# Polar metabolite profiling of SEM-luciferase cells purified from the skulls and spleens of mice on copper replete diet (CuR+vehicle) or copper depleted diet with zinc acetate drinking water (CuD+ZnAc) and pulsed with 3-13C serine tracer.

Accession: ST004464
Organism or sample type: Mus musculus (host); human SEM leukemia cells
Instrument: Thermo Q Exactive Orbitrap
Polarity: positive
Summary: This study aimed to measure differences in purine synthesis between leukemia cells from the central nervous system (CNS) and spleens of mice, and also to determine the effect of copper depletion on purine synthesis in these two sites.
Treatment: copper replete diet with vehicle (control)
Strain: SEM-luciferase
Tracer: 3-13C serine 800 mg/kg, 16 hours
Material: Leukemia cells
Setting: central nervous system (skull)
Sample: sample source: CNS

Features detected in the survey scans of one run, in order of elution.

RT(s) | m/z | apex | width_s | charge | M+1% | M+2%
614 | 721.473 | 1.2e6 | 133 | - | - | -
614 | 388.011 | 4.2e5 | 16 | - | - | -
614 | 315.068 | 2.6e5 | 16 | - | - | -
614 | 127.050 | 1.4e5 | 7 | - | - | -
614 | 318.068 | 1.2e5 | 10 | - | - | -
614 | 176.091 | 1.2e5 | 17 | - | - | -
615 | 428.359 | 4.3e5 | 180 | - | - | -
615 | 219.002 | 4.1e5 | 12 | - | - | -
615 | 347.042 | 3.3e5 | 21 | - | - | -
615 | 518.223 | 2.8e5 | 113 | - | - | -
615 | 451.141 | 2.1e5 | 17 | - | - | -
615 | 237.011 | 1.8e5 | 16 | - | - | -
617 | 278.078 | 3.6e5 | 45 | - | - | -
617 | 350.055 | 3.1e5 | 35 | - | - | -
617 | 426.346 | 2.0e5 | 181 | - | - | -
618 | 205.080 | 5.1e5 | 15 | - | - | -
618 | 360.123 | 1.9e5 | 22 | - | - | -
618 | 473.235 | 1.5e5 | 48 | - | - | -
618 | 110.071 | 1.4e5 | 21 | - | - | -
618 | 153.065 | 1.4e5 | 16 | - | - | -
619 | 432.041 | 1.7e5 | 14 | - | - | -
620 | 252.987 | 3.9e5 | 10 | - | - | -
620 | 346.108 | 2.7e5 | 22 | - | - | -
620 | 157.169 | 1.7e5 | 113 | - | - | -
620 | 472.100 | 1.4e5 | 25 | - | - | -
620 | 208.168 | 1.3e5 | 52 | - | - | -
620 | 358.351 | 1.2e5 | 20 | - | - | -
621 | 273.029 | 9.1e5 | 15 | - | - | -
621 | 181.008 | 2.3e5 | 9 | - | - | -
621 | 428.059 | 2.3e5 | 9 | - | - | -
621 | 313.018 | 2.1e5 | 12 | - | - | -
621 | 595.248 | 1.9e5 | 16 | - | - | -
621 | 305.039 | 1.7e5 | 21 | - | - | -
621 | 167.081 | 1.5e5 | 26 | - | - | -
621 | 87.091 | 1.5e5 | 10 | - | - | -
621 | 393.990 | 1.4e5 | 5 | - | - | -
621 | 155.081 | 1.3e5 | 7 | - | - | -
621 | 148.096 | 1.3e5 | 10 | - | - | -
621 | 231.007 | 1.2e5 | 7 | - | - | -
621 | 269.203 | 1.2e5 | 13 | - | - | -
621 | 228.228 | 1.2e5 | 13 | - | - | -
622 | 303.036 | 7.0e5 | 20 | - | - | -
622 | 210.059 | 4.3e5 | 14 | - | - | -
622 | 164.127 | 3.0e5 | 38 | - | - | -
622 | 554.045 | 2.0e5 | 12 | - | - | -
622 | 123.080 | 1.4e5 | 33 | - | - | -
623 | 306.070 | 1.4e5 | 8 | - | - | -
623 | 71.939 | 1.3e5 | 41 | - | - | -
623 | 313.055 | 1.2e5 | 6 | - | - | -
625 | 365.064 | 3.0e5 | 14 | - | - | -
625 | 790.010 | 2.5e5 | 14 | - | - | -
625 | 119.085 | 2.1e5 | 22 | - | - | -
625 | 730.031 | 2.1e5 | 12 | - | - | -
625 | 303.071 | 1.7e5 | 10 | - | - | -
625 | 610.992 | 1.4e5 | 5 | - | - | -
625 | 614.449 | 1.3e5 | 23 | - | - | -
626 | 333.031 | 2.0e5 | 68 | - | - | -
626 | 418.999 | 1.6e5 | 12 | - | - | -
626 | 354.971 | 1.4e5 | 30 | - | - | -
627 | 708.048 | 1.4e6 | 14 | 1 | 26 | -
627 | 186.015 | 5.1e5 | 14 | - | - | -
627 | 89.115 | 3.0e5 | 92 | - | - | -
627 | 794.028 | 2.1e5 | 6 | - | - | -
627 | 723.480 | 2.0e5 | 54 | - | - | -
627 | 725.892 | 1.7e5 | 13 | - | - | -
627 | 209.152 | 1.7e5 | 164 | - | - | -
627 | 403.096 | 1.5e5 | 23 | - | - | -
627 | 106.086 | 1.5e5 | 43 | - | - | -
627 | 604.983 | 1.5e5 | 14 | - | - | -
627 | 172.096 | 1.3e5 | 18 | - | - | -
627 | 158.117 | 1.2e5 | 18 | - | - | -
628 | 567.028 | 1.2e6 | 15 | 1 | 17 | 32
628 | 737.961 | 8.9e5 | 14 | 1 | 40 | 30
628 | 531.958 | 2.8e5 | 14 | - | - | -
628 | 506.224 | 1.6e5 | 29 | - | - | -
628 | 310.100 | 1.6e5 | 48 | - | - | -
628 | 211.069 | 1.3e5 | 9 | - | - | -
629 | 191.065 | 7.5e5 | 18 | - | - | -
629 | 670.957 | 5.5e5 | 14 | 1 | 45 | -
629 | 560.891 | 2.9e5 | 16 | - | - | -
629 | 119.035 | 1.6e5 | 14 | - | - | -
629 | 156.138 | 1.6e5 | 119 | - | - | -
629 | 199.143 | 1.3e5 | 14 | - | - | -
629 | 692.978 | 1.2e5 | 7 | - | - | -
630 | 627.915 | 1.5e6 | 17 | 1 | 38 | 26
630 | 270.140 | 5.0e5 | 29 | - | - | -
630 | 935.005 | 4.6e5 | 10 | - | - | -
630 | 248.070 | 3.2e5 | 16 | - | - | -
630 | 449.993 | 2.6e5 | 37 | - | - | -
630 | 810.568 | 2.4e5 | 38 | 1 | 64 | -
630 | 734.028 | 2.3e5 | 14 | - | - | -
630 | 442.338 | 2.0e5 | 95 | - | - | -
630 | 298.103 | 1.9e5 | 6 | - | - | -
630 | 72.113 | 1.7e5 | 14 | - | - | -
630 | 204.121 | 1.7e5 | 63 | - | - | -
630 | 768.937 | 1.7e5 | 10 | - | - | -
630 | 88.039 | 1.4e5 | 20 | - | - | -
630 | 165.113 | 1.4e5 | 15 | - | - | -
630 | 72.111 | 1.3e5 | 13 | - | - | -
632 | 546.965 | 5.0e5 | 15 | 1 | 34 | -
632 | 808.980 | 4.4e5 | 14 | - | - | -
632 | 123.040 | 3.9e5 | 20 | - | - | -
632 | 410.003 | 3.8e5 | 15 | - | - | -
632 | 691.036 | 3.7e5 | 17 | - | - | -
632 | 138.068 | 2.9e5 | 9 | - | - | -
632 | 553.026 | 2.9e5 | 14 | - | - | -
632 | 567.935 | 2.6e5 | 16 | - | - | -
632 | 601.917 | 2.4e5 | 15 | - | - | -
632 | 552.922 | 2.0e5 | 15 | - | - | -
632 | 621.407 | 1.8e5 | 10 | - | - | -
632 | 752.483 | 1.7e5 | 41 | - | - | -
632 | 195.076 | 1.3e5 | 13 | - | - | -
632 | 131.085 | 1.3e5 | 9 | - | - | -
632 | 441.085 | 1.2e5 | 7 | - | - | -
633 | 524.996 | 1.1e6 | 15 | 1 | 17 | -
633 | 545.925 | 6.3e5 | 20 | - | - | -
633 | 400.284 | 2.1e5 | 146 | - | - | -
633 | 507.659 | 1.8e5 | 16 | - | - | -
633 | 347.151 | 1.6e5 | 14 | - | - | -
633 | 142.049 | 1.5e5 | 37 | - | - | -
633 | 380.318 | 1.2e5 | 18 | - | - | -
634 | 97.026 | 5.2e5 | 20 | - | - | -
634 | 164.066 | 5.2e5 | 18 | - | - | -
634 | 507.919 | 4.5e5 | 15 | - | - | -
634 | 507.897 | 1.7e5 | 13 | - | - | -
634 | 665.431 | 1.5e5 | 22 | - | - | -
634 | 533.965 | 1.3e5 | 15 | - | - | -
634 | 358.351 | 1.2e5 | 12 | - | - | -
635 | 419.014 | 8.7e5 | 15 | - | - | -
635 | 530.956 | 7.8e5 | 21 | - | - | -
635 | 551.917 | 6.7e5 | 17 | - | - | -
635 | 247.088 | 6.0e5 | 22 | - | - | -
635 | 213.096 | 5.3e5 | 30 | - | - | -
635 | 532.940 | 3.7e5 | 13 | - | - | -
635 | 511.980 | 3.6e5 | 11 | - | - | -
635 | 126.999 | 2.6e5 | 16 | - | - | -
635 | 274.964 | 2.3e5 | 21 | - | - | -
635 | 105.104 | 1.8e5 | 30 | - | - | -
635 | 297.123 | 1.7e5 | 103 | - | - | -
635 | 930.093 | 1.7e5 | 10 | - | - | -
635 | 832.008 | 1.7e5 | 16 | - | - | -
635 | 154.086 | 1.6e5 | 40 | - | - | -
635 | 692.039 | 1.2e5 | 8 | - | - | -
636 | 507.938 | 9.1e5 | 14 | - | - | -
636 | 349.058 | 6.3e5 | 25 | - | - | -
636 | 746.065 | 4.6e5 | 14 | - | - | -
636 | 184.066 | 4.5e5 | 22 | - | - | -
636 | 426.068 | 4.0e5 | 16 | - | - | -
636 | 893.007 | 2.8e5 | 11 | - | - | -
636 | 350.310 | 2.0e5 | 88 | - | - | -
636 | 507.908 | 2.0e5 | 18 | - | - | -
636 | 712.118 | 1.6e5 | 9 | - | - | -
636 | 546.998 | 1.5e5 | 13 | - | - | -
636 | 546.928 | 1.5e5 | 7 | - | - | -
636 | 484.100 | 1.5e5 | 45 | - | - | -
636 | 256.169 | 1.3e5 | 10 | - | - | -
637 | 97.028 | 8.2e5 | 21 | - | - | -
637 | 406.992 | 7.6e5 | 20 | - | - | -
637 | 933.952 | 4.1e5 | 14 | 1 | 41 | -
637 | 307.021 | 2.4e5 | 21 | - | - | -
637 | 194.084 | 1.9e5 | 65 | - | - | -
637 | 217.079 | 1.4e5 | 28 | - | - | -
637 | 419.060 | 1.3e5 | 9 | - | - | -
638 | 137.058 | 2.6e5 | 39 | - | - | -
638 | 292.972 | 2.5e5 | 24 | - | - | -
638 | 685.913 | 2.0e5 | 13 | - | - | -
638 | 749.990 | 1.9e5 | 10 | - | - | -
638 | 113.034 | 1.7e5 | 25 | - | - | -
638 | 200.932 | 1.6e5 | 14 | - | - | -
638 | 187.180 | 1.5e5 | 144 | - | - | -
638 | 563.888 | 1.5e5 | 16 | - | - | -
638 | 727.090 | 1.4e5 | 9 | - | - | -
638 | 128.034 | 1.3e5 | 72 | - | - | -
638 | 468.361 | 1.3e5 | 13 | - | - | -
640 | 386.028 | 1.0e6 | 17 | 1 | 20 | -
640 | 545.994 | 1.0e6 | 21 | - | - | -
640 | 391.025 | 7.5e5 | 17 | 1 | 25 | -
640 | 176.037 | 6.9e5 | 14 | - | - | -
640 | 768.036 | 5.4e5 | 12 | 1 | 31 | -
640 | 243.020 | 4.5e5 | 14 | - | - | -
640 | 505.055 | 4.2e5 | 17 | - | - | -
640 | 178.950 | 4.2e5 | 15 | - | - | -
640 | 747.068 | 1.9e5 | 12 | - | - | -
640 | 168.157 | 1.9e5 | 184 | - | - | -
640 | 227.063 | 1.9e5 | 17 | - | - | -
640 | 467.977 | 1.4e5 | 12 | - | - | -
640 | 136.111 | 1.3e5 | 52 | - | - | -
640 | 115.050 | 1.3e5 | 21 | - | - | -
640 | 211.069 | 1.3e5 | 7 | - | - | -
641 | 195.976 | 5.3e5 | 14 | - | - | -
641 | 219.974 | 2.3e5 | 15 | - | - | -
641 | 274.007 | 2.0e5 | 16 | - | - | -
641 | 871.283 | 2.0e5 | 20 | - | - | -
641 | 577.380 | 1.4e5 | 24 | - | - | -
641 | 109.101 | 1.4e5 | 13 | - | - | -
641 | 245.188 | 1.4e5 | 24 | - | - | -
641 | 156.101 | 1.3e5 | 27 | - | - | -
642 | 88.039 | 1.8e5 | 14 | - | - | -
642 | 708.222 | 1.7e5 | 22 | - | - | -
642 | 130.086 | 1.5e5 | 30 | - | - | -
